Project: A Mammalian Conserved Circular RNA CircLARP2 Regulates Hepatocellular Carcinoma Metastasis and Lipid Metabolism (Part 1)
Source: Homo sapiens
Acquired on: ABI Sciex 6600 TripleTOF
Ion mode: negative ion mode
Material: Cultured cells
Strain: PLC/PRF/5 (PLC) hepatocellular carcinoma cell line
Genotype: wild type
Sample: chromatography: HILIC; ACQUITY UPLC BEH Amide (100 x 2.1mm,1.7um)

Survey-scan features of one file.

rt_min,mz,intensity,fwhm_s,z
15.51,1459.8925,4.1e5,9,1
15.51,1527.8825,1.7e5,10,1
15.51,898.7389,1.5e5,6,-
15.51,1449.8630,1.3e5,9,1
15.51,1453.8745,1.3e5,10,1
15.53,982.7895,2.0e5,10,1
15.53,230.9564,1.2e5,45,-
15.55,692.6595,1.9e5,17,1
15.57,662.6485,8.2e5,8,1
15.57,725.6446,8.1e5,8,1
15.57,822.6323,3.7e5,8,1
15.57,777.6450,2.3e5,8,1
15.57,1008.8048,1.7e5,11,1
15.57,215.8689,1.1e5,43,-
15.58,970.7539,3.1e5,11,1
15.58,738.6648,1.5e5,8,1
15.62,1417.9208,9.5e5,10,1
15.62,918.7207,4.4e5,11,1
15.62,1485.9080,3.5e5,10,1
15.62,225.8978,1.7e5,49,-
15.62,1553.8973,1.4e5,10,1
15.62,1041.8102,1.1e5,12,-
15.64,1012.7275,3.9e5,10,1
15.64,686.6264,3.7e5,7,1
15.64,1053.7874,3.6e5,8,1
15.64,830.5951,2.0e5,74,-
15.64,650.6482,1.9e5,7,-
15.64,698.6605,1.6e5,6,-
15.64,1121.7752,1.5e5,8,1
15.64,1002.7928,1.1e5,16,1
15.66,1331.9077,2.2e5,10,1
15.66,1080.7119,1.6e5,11,1
15.67,1079.8030,6.0e5,9,1
15.67,1147.7910,2.4e5,9,1
15.67,1040.8042,1.7e5,14,-
15.67,1215.7787,1.2e5,9,1
15.67,739.6046,1.1e5,8,1
15.69,749.6333,1.3e5,9,1
15.71,1357.9235,1.1e6,9,1
15.71,1379.9053,3.1e5,9,1
15.71,1037.8313,1.6e5,13,1
15.71,1511.9265,1.5e5,10,1
15.73,1443.9368,5.1e5,10,1
15.73,1467.9378,1.7e5,17,1
15.75,1445.9529,8.0e5,16,1
15.75,1039.7958,1.9e5,12,-
15.76,666.6435,1.2e5,5,1
15.78,1434.9598,1.2e5,14,-
15.80,1383.9392,1.4e6,9,1
15.80,1405.9214,4.4e5,9,1
15.80,706.6749,2.3e5,12,1
15.82,1471.9690,6.8e5,10,1
15.84,710.6697,2.2e5,6,1
15.84,909.7009,2.2e5,5,1
15.84,1493.9533,1.7e5,10,1
15.84,1042.8243,1.5e5,18,1
15.84,899.6733,1.3e5,5,1
15.84,931.6835,1.2e5,5,1
15.86,670.6304,7.0e5,6,1
15.86,863.6956,6.4e5,5,1
15.86,856.6842,4.3e5,9,-
15.86,697.6496,2.7e5,6,1
15.86,1016.8098,2.6e5,10,1
15.86,924.6712,1.1e5,8,1
15.87,912.7546,1.6e5,6,1
15.89,1409.9585,9.6e5,9,1
15.89,1431.9394,2.4e5,8,1
15.91,1367.9049,7.6e5,9,1
15.91,966.7928,4.6e5,7,1
15.91,1319.9062,4.1e5,10,1
15.91,1497.9833,2.2e5,9,1
15.91,1435.8857,1.9e5,11,-
15.91,1341.8899,1.3e5,7,1
15.93,739.6599,7.3e5,6,1
15.93,676.6636,6.0e5,6,1
15.93,1529.8956,4.0e5,9,1
15.93,836.6471,2.7e5,5,1
15.93,992.8094,2.5e5,10,1
15.93,790.6572,2.0e5,5,1
15.93,1451.8766,2.0e5,9,1
15.93,1597.8868,1.1e5,10,1
15.95,1455.8911,3.7e5,9,1
15.95,1523.8762,2.2e5,9,1
15.96,1461.9051,1.0e6,9,1
15.96,999.8141,3.6e5,9,1
15.96,1478.8954,2.2e5,12,-
15.96,831.5987,1.1e5,72,-
15.98,1469.9534,4.2e5,9,1
15.98,1435.9745,2.9e5,8,1
15.98,1025.8300,2.4e5,10,1
15.98,1459.9764,1.4e5,12,1
16.00,831.6668,1.1e5,6,1
16.02,1481.9035,5.0e5,9,1
16.02,1555.9106,3.5e5,10,1
16.02,1477.8894,2.0e5,12,-
16.02,1479.8940,1.5e5,14,1
16.02,928.7401,1.3e5,14,1
16.02,1496.8695,1.1e5,7,1
16.04,1487.9217,1.0e6,9,1
16.04,265.1488,2.9e5,196,1
16.04,1436.8947,1.7e5,13,-
16.04,401.0790,1.7e5,76,1
16.04,1549.8929,1.5e5,13,1
16.05,1503.8994,1.9e5,19,-
16.07,694.6743,1.9e5,7,-
16.07,847.6641,1.3e5,9,1
16.07,221.1551,1.3e5,49,-
16.07,849.6782,1.2e5,7,1
16.07,698.4731,1.2e5,8,2
16.07,311.0208,1.0e5,30,-
16.11,1513.9391,7.1e5,9,1
16.11,1507.9199,2.3e5,9,1
16.11,1581.9274,2.1e5,11,1
16.11,1504.9073,2.0e5,14,1
16.11,1575.9094,1.4e5,10,1
16.14,1333.9210,1.7e5,9,1
16.14,1094.8557,1.1e5,9,1
16.16,1359.9379,1.3e6,9,1
16.16,1381.9207,2.8e5,9,1
16.16,724.6846,2.0e5,6,1
16.18,1407.9357,1.4e6,9,1
16.18,1471.9679,1.0e6,10,1
16.18,1475.9175,2.7e5,10,1
16.18,1539.9595,2.4e5,11,1
16.18,1495.9655,1.8e5,17,1
16.18,1543.9105,1.4e5,10,1
16.20,236.1058,1.8e5,37,-
16.23,293.1768,2.8e5,116,-
16.23,1462.9955,2.1e5,10,-
16.23,1492.9132,1.1e5,9,1
16.23,736.6853,1.1e5,12,1
16.25,1433.9517,1.4e6,7,1
16.25,1081.8179,7.8e5,6,1
16.25,1501.9240,3.3e5,6,1
16.25,1149.8058,2.7e5,6,1
16.25,953.8090,1.6e5,7,1
16.25,1107.8334,1.4e5,7,1
16.25,1569.9271,1.4e5,6,1
16.25,306.9200,1.3e5,18,-
16.25,1003.8004,1.2e5,7,1
16.27,1039.8463,7.5e5,9,1
16.27,1499.9993,5.3e5,9,1
16.27,384.9367,2.3e5,15,-
16.27,238.9322,1.3e5,16,-
16.27,452.9246,1.2e5,12,-
16.27,1217.7917,1.1e5,6,1
16.29,1459.9691,4.7e5,5,1
16.29,299.9201,1.2e5,114,-
16.29,972.7684,1.1e5,11,1
16.29,1527.9537,1.0e5,5,1
16.31,1065.8619,1.9e5,9,1
16.32,1369.9195,2.9e5,8,1
16.32,1463.9196,2.5e5,14,1
16.32,1479.9101,1.8e5,8,1
16.32,1321.9201,1.7e5,9,1
16.34,1395.9348,1.4e6,8,1
16.34,248.9737,9.8e5,483,-
16.34,1489.9371,8.4e5,8,1
16.34,1557.9296,2.4e5,9,1
16.34,1551.9082,1.6e5,7,1
16.34,1506.9262,1.4e5,20,-
16.34,1457.9117,1.3e5,5,1
16.34,777.6642,1.1e5,9,-
16.36,1483.9195,3.9e5,11,1
16.36,699.4817,1.3e5,6,2
16.36,1498.8818,1.2e5,8,1
16.38,1464.0093,2.5e5,7,-
16.38,233.1552,1.1e5,248,-
16.39,862.6854,2.5e5,6,1
16.39,861.6790,1.7e5,4,-
16.39,751.6490,1.3e5,5,1
16.41,1477.0027,9.0e5,22,-
16.41,820.7432,3.3e5,5,1
16.41,846.7583,1.9e5,7,1
16.41,712.4893,1.4e5,8,-
16.43,1509.9363,3.2e5,12,1
16.43,834.7591,1.4e5,4,-
16.45,1515.9541,7.2e5,12,1
16.45,1577.9222,1.2e5,12,1
16.46,708.6903,2.9e5,6,1
16.50,1583.9450,1.8e5,11,1
16.50,1027.8463,1.7e5,7,1
16.50,1532.9349,1.6e5,11,-
16.52,1541.9710,4.0e5,9,1
16.52,1535.9520,1.8e5,9,1
16.52,1053.8627,1.5e5,9,1
16.52,1609.9594,1.4e5,6,1
16.52,1079.8767,1.1e5,9,1
16.52,1016.8497,1.1e5,6,-
16.52,1383.9320,1.1e5,10,1
16.54,1361.9540,5.8e5,9,1
16.54,1531.9455,1.1e5,5,-
16.57,1409.9506,6.1e5,8,1
16.57,1502.0148,4.1e5,10,1
16.57,1500.0038,3.2e5,9,1
16.57,1497.9397,1.6e5,6,1
16.59,1503.9425,4.4e5,8,1
16.59,1571.9416,1.3e5,9,1
16.59,1519.9333,1.3e5,5,1
16.61,1493.9272,1.1e5,7,1
